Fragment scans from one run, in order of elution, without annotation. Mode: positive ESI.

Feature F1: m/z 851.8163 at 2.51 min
691.248, 6
657.231, 6
622.028, 22
528.192, 7
454.150, 6
373.204, 7
367.136, 8
366.142, 75
292.103, 42
275.096, 15
274.093, 87
256.084, 5
232.167, 5
231.170, 100
230.151, 11
229.154, 94
205.087, 7
204.086, 56
168.065, 28
167.033, 17
163.063, 10
116.073, 10

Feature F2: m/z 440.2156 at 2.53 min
424.219, 5
396.154, 5
356.147, 5
354.182, 4
332.075, 5
267.107, 4
241.121, 5
227.098, 11
217.118, 20
216.087, 16
213.120, 5
199.105, 9
190.097, 5
187.106, 6
177.058, 5
173.089, 8
152.055, 14
143.116, 8
137.064, 8
136.062, 100
120.084, 7
116.071, 7

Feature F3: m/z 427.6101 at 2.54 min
425.237, 20
381.256, 5
373.211, 6
332.073, 8
246.042, 26
228.068, 5
223.104, 21
221.105, 6
217.079, 6
216.089, 10
200.038, 10
188.065, 7
187.104, 7
172.042, 5
148.038, 5
147.113, 5
144.066, 35
136.062, 100
132.013, 5
112.053, 15
110.074, 6
97.032, 8

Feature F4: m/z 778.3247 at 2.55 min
706.363, 9
705.337, 7
704.347, 21
690.251, 5
556.181, 6
532.264, 8
528.193, 26
367.133, 7
366.138, 29
329.183, 9
325.106, 8
274.142, 11
205.086, 9
204.086, 100
186.070, 14
173.092, 25
168.068, 14
163.059, 41
152.053, 10
145.049, 7
136.062, 9
98.062, 5

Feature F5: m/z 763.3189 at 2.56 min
761.362, 9
760.353, 12
705.360, 15
704.347, 45
622.033, 22
532.252, 14
501.264, 14
431.228, 8
366.134, 17
332.142, 9
325.111, 12
295.105, 9
274.138, 16
204.087, 100
186.076, 15
174.094, 8
173.091, 27
163.060, 28
152.058, 9
145.049, 14
138.056, 12
136.064, 11

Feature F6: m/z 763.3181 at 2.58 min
760.342, 11
705.355, 12
704.351, 19
622.036, 17
557.169, 8
532.266, 13
528.209, 7
501.260, 9
366.143, 17
295.109, 9
274.136, 18
241.074, 11
205.089, 12
204.086, 100
187.108, 16
186.075, 14
173.091, 22
168.062, 15
163.061, 50
138.056, 12
127.040, 12
126.059, 7

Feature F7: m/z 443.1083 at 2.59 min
258.142, 11
231.109, 10
229.125, 15
228.130, 11
227.111, 11
226.123, 26
226.099, 13
211.142, 12
199.104, 12
185.089, 18
183.149, 11
183.112, 12
181.101, 12
173.129, 14
153.059, 12
152.057, 100
147.114, 12
143.120, 14
137.068, 11
136.062, 54
101.072, 11
86.100, 10

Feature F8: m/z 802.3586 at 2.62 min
802.361, 100
784.346, 19
670.324, 13
669.318, 17
653.279, 12
568.268, 23
477.191, 38
460.169, 23
459.178, 26
455.238, 20
454.232, 58
443.140, 16
442.170, 14
326.168, 40
308.166, 15
243.113, 30
242.151, 11
235.097, 25
213.088, 44
185.091, 21
136.065, 13
86.095, 14

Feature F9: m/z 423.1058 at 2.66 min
389.172, 10
332.078, 14
251.102, 7
241.082, 13
233.062, 7
232.128, 11
224.114, 15
223.110, 30
216.086, 8
175.113, 9
171.077, 7
165.061, 9
155.081, 8
147.080, 8
145.062, 11
136.063, 100
130.049, 13
127.053, 13
120.079, 10
117.063, 9
112.053, 24
104.052, 8

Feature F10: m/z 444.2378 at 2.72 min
330.137, 11
317.218, 14
244.094, 18
242.145, 13
230.112, 15
229.150, 10
228.139, 11
227.100, 16
217.121, 9
216.094, 16
215.140, 100
214.152, 11
214.118, 12
204.136, 23
201.123, 19
201.091, 14
200.100, 12
187.107, 16
173.090, 9
129.102, 16
116.069, 18
86.101, 13

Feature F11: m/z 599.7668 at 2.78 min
465.204, 25
433.248, 12
417.204, 8
415.175, 8
371.194, 7
368.135, 8
366.134, 38
362.209, 8
348.120, 68
345.177, 12
287.100, 8
251.106, 10
235.143, 25
234.145, 14
213.120, 9
205.097, 20
203.066, 18
188.069, 15
175.070, 16
137.078, 10
136.076, 100
130.048, 8

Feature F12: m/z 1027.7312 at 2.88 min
754.362, 5
673.247, 5
659.253, 5
658.247, 15
657.236, 40
528.194, 8
455.175, 7
454.160, 11
368.142, 7
367.147, 13
366.140, 59
293.105, 7
292.102, 100
275.096, 28
274.093, 94
256.082, 8
205.088, 7
204.088, 42
186.077, 6
175.117, 12
168.063, 9
163.059, 6

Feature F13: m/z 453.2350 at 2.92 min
453.234, 100
411.224, 20
409.231, 14
407.225, 7
367.235, 16
366.199, 14
365.219, 10
349.192, 9
348.190, 47
304.199, 37
282.145, 24
238.156, 16
213.126, 7
199.081, 7
183.153, 8
179.117, 7
177.100, 18
173.127, 9
164.071, 8
130.089, 12
116.070, 10
86.098, 7

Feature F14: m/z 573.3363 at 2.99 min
573.338, 100
460.308, 7
389.253, 10
372.228, 10
298.176, 11
276.169, 8
270.178, 14
260.141, 7
259.140, 37
244.136, 9
215.140, 22
213.074, 9
199.104, 9
186.092, 9
185.093, 22
176.128, 7
175.119, 23
159.108, 7
158.090, 8
144.074, 7
136.078, 10
116.072, 9

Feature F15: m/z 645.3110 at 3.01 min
431.178, 8
413.167, 26
360.146, 13
343.130, 16
342.127, 61
332.141, 15
316.109, 11
299.171, 7
299.142, 8
286.186, 6
259.095, 8
241.078, 7
216.146, 8
215.137, 100
214.089, 8
213.084, 15
195.078, 14
188.111, 6
187.072, 8
175.119, 6
173.101, 6
102.055, 8

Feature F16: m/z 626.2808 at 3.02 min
624.039, 46
623.039, 100
622.957, 9
622.044, 10
542.007, 9
541.011, 13
540.006, 8
478.990, 7
477.988, 6
415.966, 8
414.977, 7
321.193, 6
291.933, 11
289.947, 5
268.083, 7
259.132, 6
226.121, 8
217.119, 8
187.104, 8
186.098, 6
103.045, 6
101.054, 7

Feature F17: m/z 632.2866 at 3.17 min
430.149, 25
342.130, 38
316.109, 15
312.171, 14
302.110, 17
301.106, 59
260.098, 17
259.092, 71
241.080, 43
240.132, 51
231.096, 23
215.137, 22
213.088, 46
195.078, 13
187.108, 67
187.070, 19
173.065, 13
172.062, 100
169.097, 21
144.065, 15
102.054, 67
86.096, 15

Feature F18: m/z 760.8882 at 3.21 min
670.296, 24
612.346, 15
599.272, 10
545.804, 10
444.254, 17
432.184, 24
431.179, 67
414.167, 24
413.169, 100
408.227, 8
390.203, 8
387.154, 9
360.140, 41
342.129, 54
332.141, 7
316.114, 7
311.170, 8
241.079, 9
240.136, 25
227.110, 8
204.090, 7
169.098, 13

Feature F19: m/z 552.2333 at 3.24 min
320.124, 11
300.112, 15
274.106, 20
265.127, 9
263.101, 11
256.094, 22
249.126, 11
244.134, 9
207.109, 12
205.096, 9
191.117, 13
187.106, 11
186.079, 9
183.079, 9
177.089, 11
159.077, 22
147.115, 9
145.065, 9
128.072, 12
121.083, 15
120.082, 100
102.061, 15

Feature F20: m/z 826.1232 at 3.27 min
623.036, 16
622.033, 100
205.097, 23
188.071, 58

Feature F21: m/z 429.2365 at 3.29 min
296.142, 9
295.098, 7
252.039, 6
250.106, 6
241.103, 10
237.157, 7
216.140, 17
215.137, 100
213.081, 12
201.090, 8
196.063, 11
188.069, 13
187.109, 20
187.067, 9
186.098, 10
185.087, 7
184.073, 22
183.148, 13
177.129, 7
177.047, 8
144.118, 6
127.050, 9

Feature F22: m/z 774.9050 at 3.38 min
773.313, 9
772.449, 10
771.440, 10
670.288, 9
640.374, 10
472.274, 10
432.187, 11
431.181, 78
414.167, 23
413.168, 100
360.141, 23
342.132, 50
316.113, 12
276.160, 13
262.151, 9
261.153, 27
240.139, 16
232.143, 11
206.096, 9
205.098, 43
204.133, 22
188.072, 8

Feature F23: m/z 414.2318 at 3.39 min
396.208, 10
280.163, 13
244.092, 11
242.112, 10
229.155, 40
228.135, 15
215.141, 19
212.103, 14
199.107, 49
199.083, 15
184.073, 17
182.100, 10
181.099, 100
173.128, 40
171.113, 27
169.133, 30
159.080, 11
155.080, 12
129.105, 10
116.072, 19
110.072, 15
104.106, 10

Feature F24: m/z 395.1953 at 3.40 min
268.094, 7
237.123, 14
230.137, 9
225.127, 7
221.085, 7
216.099, 11
199.109, 7
173.138, 8
165.091, 10
159.085, 8
150.093, 10
146.094, 13
146.065, 16
141.068, 22
139.051, 7
136.078, 20
131.085, 12
127.053, 8
121.087, 14
120.081, 100
110.071, 23
102.055, 12

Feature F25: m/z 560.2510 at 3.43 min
329.176, 12
265.124, 9
244.112, 13
240.132, 12
240.099, 10
218.156, 20
217.121, 21
216.115, 42
215.111, 9
212.100, 11
188.073, 25
187.146, 14
187.101, 12
187.074, 19
183.147, 12
171.080, 11
160.092, 20
159.093, 100
144.081, 17
132.080, 16
116.072, 12
114.058, 15

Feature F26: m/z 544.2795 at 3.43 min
227.106, 9
225.133, 7
215.138, 16
213.089, 19
205.100, 24
204.132, 11
201.126, 14
197.129, 22
189.070, 7
188.072, 100
185.096, 14
173.092, 7
167.083, 8
159.093, 10
153.066, 7
147.109, 8
146.064, 22
144.084, 12
133.065, 7
130.088, 8
116.071, 23
102.054, 12

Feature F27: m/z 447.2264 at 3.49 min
240.138, 17
235.110, 11
213.090, 15
199.107, 11
197.129, 14
171.155, 21
171.078, 15
170.102, 11
169.099, 17
159.083, 11
147.112, 25
141.104, 100
141.078, 13
136.077, 62
132.099, 13
131.084, 11
130.088, 13
130.067, 18
129.100, 13
119.052, 12
116.072, 54
102.056, 19

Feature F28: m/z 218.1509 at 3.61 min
185.044, 6
182.024, 5
177.102, 5
163.037, 6
153.048, 5
146.039, 6
139.041, 6
130.087, 10
130.041, 5
121.073, 7
117.026, 6
114.094, 6
111.093, 9
104.063, 5
97.077, 6
97.036, 9
96.048, 6
95.080, 6
94.066, 8
85.049, 7
84.083, 100
84.048, 11

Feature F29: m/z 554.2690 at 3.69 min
554.264, 100
538.261, 13
537.261, 31
536.256, 70
521.245, 9
520.247, 13
519.246, 11
518.244, 47
502.238, 10
501.235, 17
500.239, 15
482.225, 9
466.195, 10
452.182, 8
283.133, 12
275.116, 10
259.145, 10
207.078, 9
199.079, 8
175.119, 15
129.106, 9
120.080, 9

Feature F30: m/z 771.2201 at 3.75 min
718.627, 9
705.172, 7
579.152, 8
481.112, 8
409.097, 8
392.088, 7
369.109, 8
366.142, 12
360.189, 7
337.076, 8
313.076, 7
283.066, 19
208.068, 16
207.067, 100
204.086, 13
190.064, 7
177.055, 9
175.039, 13
169.096, 8
138.052, 7
116.070, 9
102.060, 7

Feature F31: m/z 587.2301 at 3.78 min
568.220, 9
558.018, 9
555.273, 23
554.272, 22
536.255, 17
518.248, 15
500.242, 12
301.090, 9
265.150, 8
242.149, 8
229.155, 8
228.134, 9
227.104, 9
203.098, 8
199.110, 9
185.094, 9
178.058, 14
177.056, 100
169.139, 8
159.116, 8
147.042, 28
145.029, 13

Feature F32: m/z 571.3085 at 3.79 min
555.263, 30
554.775, 11
554.270, 100
553.303, 12
552.233, 32
552.188, 10
537.257, 16
536.261, 50
520.267, 19
518.239, 38
501.228, 12
500.240, 36
482.226, 22
461.260, 10
461.140, 10
341.242, 14
199.103, 10
185.094, 10
177.059, 12
156.078, 10
136.079, 10
121.077, 11

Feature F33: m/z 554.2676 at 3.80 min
554.268, 100
539.258, 3
538.257, 13
537.260, 20
536.256, 42
521.250, 4
520.245, 13
519.250, 23
518.246, 51
502.236, 7
501.238, 11
500.234, 24
485.218, 2
484.221, 7
483.229, 13
482.226, 31
470.223, 4

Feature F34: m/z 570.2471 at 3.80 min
570.245, 100
554.276, 8
553.256, 12
552.247, 15
544.277, 9
536.259, 12
534.220, 12
525.249, 9
519.246, 8
518.256, 11
507.209, 10
482.214, 10
227.110, 11
205.096, 11
199.112, 7
187.074, 7
183.113, 8
177.055, 12
169.098, 9
155.089, 10
146.060, 8
136.077, 11

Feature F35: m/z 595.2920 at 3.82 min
574.277, 9
573.275, 13
572.277, 22
570.258, 8
556.268, 19
555.266, 49
554.265, 100
553.249, 8
552.249, 16
538.258, 26
537.258, 33
536.256, 63
535.242, 8
534.242, 7
520.259, 9
519.241, 10
518.241, 34
500.241, 10
462.271, 21
337.253, 14
208.066, 11
126.025, 7

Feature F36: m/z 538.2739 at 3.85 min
538.273, 100
536.244, 3
523.263, 2
522.260, 6
521.265, 11
520.262, 31
519.233, 1
518.231, 2
503.258, 1
502.252, 3
480.281, 2
462.270, 3
126.023, 1

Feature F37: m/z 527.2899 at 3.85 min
522.264, 28
521.265, 40
520.263, 100
504.251, 11
503.255, 25
502.252, 59
498.295, 8
485.243, 12
484.242, 29
481.287, 14
480.281, 49
464.275, 7
463.275, 19
462.272, 76
356.269, 12
355.266, 32
338.259, 7
337.255, 23
319.242, 9
208.064, 7
159.118, 7
126.023, 66

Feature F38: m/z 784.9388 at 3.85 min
499.291, 5
498.292, 16
482.281, 8
481.285, 28
480.281, 100
463.274, 7
462.271, 27
126.024, 5

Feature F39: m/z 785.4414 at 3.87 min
499.297, 6
498.293, 14
482.285, 10
481.284, 31
480.281, 100
463.273, 7
462.272, 28
355.266, 5
337.253, 4
126.024, 8

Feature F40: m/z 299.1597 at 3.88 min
292.049, 6
282.032, 6
254.203, 7
253.202, 5
251.187, 6
223.007, 7
218.011, 6
211.152, 8
201.995, 7
199.991, 100
197.136, 5
184.015, 10
183.119, 5
181.982, 64
173.131, 8
171.123, 9
163.970, 32
160.125, 5
159.120, 11
147.118, 6
119.084, 11
95.082, 7

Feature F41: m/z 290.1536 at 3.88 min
272.076, 13
253.196, 19
240.050, 12
226.025, 21
211.142, 13
199.152, 12
186.015, 30
185.135, 12
185.013, 18
184.013, 100
171.114, 17
166.002, 27
159.120, 22
157.107, 27
147.119, 14
145.101, 25
133.102, 21
129.074, 17
119.088, 31
107.090, 13
105.071, 26
95.087, 15

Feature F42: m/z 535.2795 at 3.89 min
521.262, 9
520.263, 67
519.232, 30
518.231, 100
501.229, 6
500.218, 13
498.290, 10
481.285, 15
480.284, 63
464.271, 5
463.274, 24
462.271, 56
374.276, 5
373.276, 8
356.270, 12
355.267, 38
338.258, 10
337.254, 27
319.247, 7
161.133, 8
159.118, 8
126.023, 66

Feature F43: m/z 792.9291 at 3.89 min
499.305, 4
498.300, 11
482.286, 11
481.286, 33
480.284, 100
463.276, 7
462.271, 32
355.268, 5
337.253, 4
274.191, 7
126.023, 8

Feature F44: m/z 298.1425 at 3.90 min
272.982, 6
271.209, 5
269.121, 7
218.001, 27
213.164, 7
209.134, 5
201.169, 7
200.997, 6
199.991, 100
197.134, 6
181.982, 39
173.140, 6
173.096, 5
163.971, 37
159.117, 7
149.138, 4
147.116, 6
145.104, 8
135.118, 7
119.084, 6
109.102, 4
105.072, 4

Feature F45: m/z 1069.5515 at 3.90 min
1069.560, 79
1052.558, 8
1051.579, 8
1051.530, 14
1034.521, 12
1033.526, 14
1016.525, 13
1015.510, 8
998.529, 6
998.482, 6
812.431, 11
811.911, 15
558.328, 6
548.309, 7
516.306, 15
499.299, 14
498.297, 27
482.285, 9
481.295, 26
480.283, 100
464.276, 6
462.273, 21

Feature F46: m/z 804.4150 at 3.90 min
804.406, 10
795.389, 5
750.888, 5
741.384, 6
574.325, 5
544.259, 4
501.244, 4
498.291, 9
481.282, 7
480.288, 23
480.243, 5
462.279, 16
400.221, 4
317.217, 6
292.208, 8
289.209, 16
288.201, 100

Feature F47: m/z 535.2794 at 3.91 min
520.245, 24
519.231, 33
518.227, 100
500.220, 13
499.293, 6
498.292, 15
482.285, 6
481.281, 19
480.281, 60
464.272, 9
463.273, 15
462.268, 55
374.280, 7
373.276, 11
356.268, 10
355.265, 39
338.258, 8
337.255, 32
319.241, 12
161.134, 8
128.019, 7
126.024, 58

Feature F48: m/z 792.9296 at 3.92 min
499.294, 5
498.295, 13
482.283, 7
481.287, 31
480.282, 100
463.274, 10
462.270, 29
355.265, 5
274.189, 12
126.025, 8

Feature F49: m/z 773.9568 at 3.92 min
517.303, 5
516.302, 8
499.296, 8
498.294, 27
482.284, 11
481.286, 28
480.282, 100
463.276, 6
462.272, 18
260.199, 24
126.025, 4

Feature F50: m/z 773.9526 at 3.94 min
516.304, 8
499.297, 7
498.293, 23
482.284, 8
481.285, 29
480.282, 100
463.276, 6
462.271, 23
126.023, 5

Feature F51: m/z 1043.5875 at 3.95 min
1034.593, 6
1033.615, 7
1032.612, 15
1031.619, 22
1018.567, 5
545.281, 4
542.277, 5
539.289, 8
538.286, 7
530.328, 5
517.297, 10
516.305, 22
499.291, 9
498.292, 30
482.292, 8
481.285, 27
480.281, 100
462.266, 11

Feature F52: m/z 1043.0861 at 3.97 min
1033.591, 6
1032.600, 14
1031.604, 18
538.287, 11
533.279, 5
532.299, 5
517.307, 9
516.306, 17
499.291, 8
498.291, 33
482.280, 7
481.285, 25
480.280, 100
462.277, 11

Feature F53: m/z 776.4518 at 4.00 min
516.301, 9
499.295, 7
498.290, 25
482.281, 9
481.282, 31
480.278, 100
463.273, 7
462.269, 22
126.022, 5

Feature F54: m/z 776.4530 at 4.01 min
516.302, 8
499.294, 7
498.291, 21
482.282, 9
481.284, 30
480.280, 100
463.273, 7
462.269, 22
126.023, 4

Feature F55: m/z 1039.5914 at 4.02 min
1036.592, 6
1035.592, 9
1034.592, 10
1033.594, 16
1032.599, 18
1031.597, 35
538.287, 8
533.300, 6
532.306, 5
531.310, 6
523.273, 6
517.303, 6
516.305, 26
501.288, 5
500.289, 7
499.281, 8
498.291, 30
483.280, 8
482.278, 19
481.281, 33
480.281, 100
462.270, 17

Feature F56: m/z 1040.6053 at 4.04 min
1034.591, 4
1033.630, 8
1033.591, 5
1032.600, 20
1031.587, 20
540.279, 5
538.284, 10
531.297, 5
528.285, 5
518.301, 6
517.302, 4
516.301, 20
499.303, 12
498.294, 25
483.265, 5
482.281, 8
481.286, 20
480.281, 100
463.263, 7
462.282, 7

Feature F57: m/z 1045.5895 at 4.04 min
1044.088, 6
1033.582, 6
1032.622, 11
1032.563, 7
1031.593, 29
793.428, 5
545.326, 6
538.281, 11
534.300, 5
533.313, 10
532.295, 13
517.297, 12
516.290, 16
514.286, 12
499.284, 5
498.301, 17
483.270, 6
482.294, 12
481.285, 36
480.282, 100
462.262, 14
126.024, 6

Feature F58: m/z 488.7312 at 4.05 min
462.271, 14
459.303, 10
458.236, 18
343.211, 17
276.137, 29
255.153, 10
244.092, 9
239.122, 9
231.070, 9
225.121, 10
212.159, 11
211.151, 13
205.101, 15
201.132, 9
191.118, 13
187.146, 14
177.129, 11
177.105, 22
173.127, 10
147.116, 14
126.023, 22
120.082, 100

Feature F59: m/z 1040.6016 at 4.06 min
1034.586, 10
1033.617, 13
1032.609, 34
1031.588, 44
538.291, 17
535.313, 7
532.296, 20
529.319, 9
524.271, 9
517.308, 13
516.291, 25
514.284, 10
500.290, 6
499.300, 10
498.296, 35
483.294, 12
482.290, 11
481.282, 32
480.281, 100
464.271, 7
463.269, 7
462.251, 11

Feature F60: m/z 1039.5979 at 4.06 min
1035.616, 10
1033.596, 10
1032.614, 25
1031.593, 38
538.282, 10
533.294, 13
532.288, 29
528.323, 13
522.293, 11
517.308, 13
516.303, 33
514.284, 11
500.294, 11
499.303, 18
498.291, 33
496.270, 9
482.279, 30
481.287, 46
481.237, 9
480.282, 100
463.274, 13
462.277, 9

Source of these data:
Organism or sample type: Mus musculus
Instrument: maXis
Health: healthy
Extract: methanol-water (7:3)
Method: C18 reverse phase, ESI positive, maXis Impact HD
Treatment: gavage of Glycocholic acid
Background: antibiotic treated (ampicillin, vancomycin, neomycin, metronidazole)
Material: ileum
Title: Antibiotic Mice All Tissue
